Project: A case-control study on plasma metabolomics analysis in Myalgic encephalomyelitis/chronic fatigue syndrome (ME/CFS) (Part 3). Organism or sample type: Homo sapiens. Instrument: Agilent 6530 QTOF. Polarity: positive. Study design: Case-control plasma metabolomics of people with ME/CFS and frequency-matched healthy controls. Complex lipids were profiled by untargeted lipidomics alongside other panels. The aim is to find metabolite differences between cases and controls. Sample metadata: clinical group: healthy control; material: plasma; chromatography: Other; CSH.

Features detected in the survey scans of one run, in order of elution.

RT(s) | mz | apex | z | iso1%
388 | 776.647 | 3.1e3 | - | -
388 | 692.617 | 9.2e3 | - | -
388 | 824.649 | 8.5e3 | - | -
388 | 440.220 | 3.9e3 | - | -
388 | 302.145 | 3.2e3 | - | -
388 | 879.611 | 2.9e3 | - | -
388 | 196.864 | 2.4e3 | - | -
389 | 205.189 | 4.5e3 | - | -
389 | 230.140 | 4.2e3 | - | -
389 | 875.679 | 2.6e3 | - | -
389 | 200.074 | 3.7e3 | - | -
389 | 283.261 | 3.6e3 | - | -
389 | 898.518 | 3.0e3 | 1 | 48
389 | 239.148 | 2.6e3 | - | -
389 | 352.108 | 2.6e3 | - | -
390 | 250.988 | 3.2e3 | - | -
390 | 352.245 | 3.2e3 | - | -
390 | 924.016 | 2.7e3 | - | -
390 | 811.649 | 2.8e3 | - | -
391 | 214.092 | 3.2e3 | - | -
392 | 848.651 | 5.9e3 | - | -
392 | 206.091 | 3.9e3 | - | -
392 | 863.638 | 3.5e3 | 1 | 59
392 | 151.094 | 2.8e3 | - | -
392 | 772.619 | 6.4e3 | - | -
392 | 480.395 | 3.1e3 | - | -
393 | 821.649 | 5.4e3 | - | -
393 | 802.638 | 4.5e3 | 1 | 79
393 | 567.570 | 2.5e3 | - | -
393 | 780.587 | 1.0e4 | 1 | 58
393 | 426.200 | 5.2e3 | - | -
393 | 258.097 | 4.3e3 | - | -
393 | 924.534 | 3.9e3 | 1 | 52
393 | 849.654 | 3.6e3 | - | -
393 | 686.565 | 3.1e3 | - | -
393 | 548.502 | 2.8e3 | - | -
393 | 804.607 | 2.5e3 | - | -
394 | 300.147 | 6.7e3 | - | -
394 | 267.254 | 5.5e3 | - | -
394 | 802.649 | 5.2e3 | 1 | 67
394 | 632.591 | 2.7e3 | - | -
394 | 822.644 | 5.9e3 | - | -
394 | 551.928 | 3.7e3 | - | -
394 | 609.603 | 3.5e3 | - | -
394 | 748.623 | 8.9e3 | 1 | 40
394 | 411.179 | 2.4e3 | - | -
395 | 550.626 | 5.8e3 | - | -
395 | 440.215 | 5.8e3 | - | -
395 | 866.663 | 2.7e3 | 1 | 46
395 | 255.235 | 7.5e3 | - | -
395 | 200.077 | 3.3e3 | - | -
395 | 782.580 | 3.1e3 | - | -
395 | 352.109 | 3.0e3 | - | -
395 | 238.209 | 2.7e3 | - | -
395 | 803.639 | 2.5e3 | - | -
396 | 230.137 | 4.1e3 | - | -
396 | 874.668 | 4.0e3 | 1 | 62
396 | 199.174 | 2.7e3 | - | -
396 | 766.548 | 4.5e3 | 1 | 71
396 | 242.223 | 4.2e3 | - | -
396 | 464.374 | 2.6e3 | - | -
396 | 250.986 | 2.5e3 | - | -
396 | 151.098 | 2.5e3 | - | -
397 | 696.649 | 1.2e4 | 1 | 48
397 | 679.431 | 4.9e3 | 1 | 68
397 | 766.556 | 4.3e3 | - | -
397 | 368.423 | 2.5e3 | - | -
397 | 165.113 | 3.6e3 | - | -
397 | 258.101 | 2.6e3 | - | -
398 | 493.403 | 3.8e3 | - | -
398 | 136.065 | 2.8e3 | - | -
398 | 548.930 | 2.5e3 | - | -
398 | 662.573 | 2.4e3 | - | -
398 | 228.105 | 4.9e3 | - | -
398 | 153.135 | 3.4e3 | - | -
399 | 453.228 | 8.2e3 | 1 | 22
399 | 338.092 | 6.0e3 | - | -
399 | 435.321 | 4.9e3 | - | -
399 | 559.947 | 3.4e3 | - | -
399 | 1012.305 | 3.2e3 | 1 | 90
399 | 254.823 | 2.5e3 | - | -
399 | 198.861 | 2.4e3 | - | -
400 | 1173.338 | 3.1e3 | - | -
400 | 151.095 | 2.8e3 | - | -
400 | 480.398 | 2.6e3 | - | -
400 | 272.260 | 3.0e3 | - | -
401 | 138.126 | 5.7e3 | - | -
401 | 1175.338 | 4.6e3 | 1 | 78
401 | 1174.335 | 3.4e3 | - | -
402 | 533.904 | 2.8e3 | - | -
402 | 778.594 | 2.7e3 | - | -
402 | 166.101 | 2.6e3 | - | -
402 | 829.688 | 2.6e3 | - | -
402 | 269.249 | 2.4e3 | - | -
402 | 730.575 | 4.1e3 | - | -
402 | 381.285 | 2.5e3 | - | -
403 | 938.547 | 7.2e3 | 1 | 54
403 | 919.638 | 4.7e3 | 1 | 66
403 | 548.927 | 3.4e3 | - | -
403 | 996.507 | 2.8e3 | 1 | 62
403 | 592.941 | 2.8e3 | - | -
403 | 780.593 | 6.3e3 | 1 | 65
403 | 606.974 | 4.1e3 | - | -
403 | 919.646 | 3.0e3 | - | -
404 | 200.074 | 3.6e3 | - | -
404 | 953.582 | 2.7e3 | - | -
404 | 195.123 | 5.8e3 | - | -
404 | 811.656 | 4.8e3 | - | -
404 | 178.122 | 3.9e3 | - | -
404 | 258.102 | 3.4e3 | - | -
404 | 731.584 | 3.2e3 | - | -
404 | 283.261 | 2.9e3 | - | -
404 | 136.069 | 2.8e3 | - | -
404 | 664.467 | 2.7e3 | - | -
404 | 758.585 | 2.4e3 | - | -
404 | 802.650 | 2.4e3 | - | -
405 | 591.552 | 5.9e3 | - | -
405 | 350.257 | 3.1e3 | - | -
405 | 972.738 | 3.1e3 | 1 | 58
405 | 912.529 | 2.9e3 | - | -
405 | 1627.357 | 2.4e3 | - | -
405 | 826.667 | 1.0e4 | 1 | 56
405 | 553.458 | 5.0e3 | - | -
405 | 1600.341 | 4.0e3 | 1 | 125
405 | 165.111 | 3.2e3 | - | -
406 | 893.625 | 8.6e3 | 1 | 59
406 | 620.588 | 3.8e3 | - | -
406 | 352.247 | 4.0e3 | - | -
406 | 1574.316 | 3.1e3 | 1 | 93
406 | 1626.349 | 2.9e3 | - | -
407 | 791.653 | 5.0e3 | - | -
407 | 760.588 | 2.5e3 | - | -
407 | 475.413 | 1.2e4 | 1 | 41
407 | 590.548 | 1.2e4 | - | -
407 | 604.565 | 1.1e4 | 1 | 42
407 | 867.611 | 6.0e3 | 1 | 61
407 | 531.477 | 5.8e3 | 1 | 33
407 | 464.374 | 3.4e3 | - | -
407 | 927.559 | 2.8e3 | - | -
408 | 302.149 | 3.4e3 | - | -
408 | 134.101 | 3.1e3 | - | -
408 | 951.580 | 2.7e3 | - | -
408 | 985.525 | 2.4e3 | - | -
408 | 554.461 | 2.4e3 | - | -
408 | 419.348 | 3.8e3 | - | -
408 | 480.394 | 3.8e3 | - | -
408 | 214.087 | 3.3e3 | - | -
409 | 818.658 | 2.8e3 | - | -
409 | 925.568 | 2.6e3 | - | -
409 | 566.944 | 2.8e3 | - | -
410 | 852.680 | 6.2e3 | 1 | 48
410 | 205.187 | 3.4e3 | - | -
410 | 197.173 | 4.5e3 | - | -
410 | 551.500 | 3.6e3 | - | -
411 | 817.657 | 7.4e3 | - | -
411 | 153.137 | 4.0e3 | - | -
411 | 839.696 | 3.4e3 | 1 | 78
411 | 657.613 | 3.2e3 | - | -
411 | 592.948 | 2.9e3 | - | -
411 | 848.661 | 2.4e3 | - | -
411 | 156.113 | 1.0e4 | - | -
411 | 785.232 | 6.1e3 | 1 | 78
411 | 912.537 | 3.5e3 | - | -
411 | 350.255 | 2.9e3 | - | -
412 | 586.539 | 5.2e3 | - | -
412 | 199.172 | 3.5e3 | - | -
412 | 165.113 | 3.3e3 | - | -
412 | 748.040 | 3.1e3 | - | -
412 | 381.283 | 2.4e3 | - | -
412 | 656.615 | 7.6e3 | - | -
412 | 919.648 | 4.4e3 | 1 | 53
412 | 628.589 | 3.4e3 | - | -
412 | 642.600 | 3.0e3 | - | -
412 | 878.663 | 2.6e3 | - | -
413 | 670.631 | 9.5e3 | 1 | 50
413 | 938.548 | 5.8e3 | 1 | 78
413 | 566.947 | 2.7e3 | - | -
414 | 668.617 | 8.3e3 | 1 | 50
414 | 642.594 | 2.8e3 | - | -
414 | 126.106 | 2.7e3 | - | -
414 | 877.660 | 5.4e3 | - | -
414 | 230.138 | 4.0e3 | - | -
414 | 352.253 | 3.0e3 | - | -
415 | 617.512 | 9.2e3 | - | -
415 | 300.147 | 5.7e3 | - | -
415 | 618.523 | 5.0e3 | - | -
415 | 922.284 | 3.8e3 | 1 | 84
415 | 272.259 | 3.7e3 | - | -
416 | 577.517 | 1.1e4 | 1 | 53
416 | 654.599 | 8.0e3 | 1 | 65
416 | 413.263 | 3.7e3 | - | -
416 | 350.263 | 2.6e3 | - | -
416 | 381.289 | 2.5e3 | - | -
417 | 559.949 | 3.6e3 | - | -
417 | 827.697 | 1.1e4 | 1 | 64
417 | 271.220 | 2.4e3 | - | -
417 | 206.093 | 2.4e3 | - | -
419 | 694.633 | 9.4e3 | 1 | 53
419 | 596.596 | 8.8e3 | 1 | 53
419 | 603.534 | 8.4e3 | 1 | 43
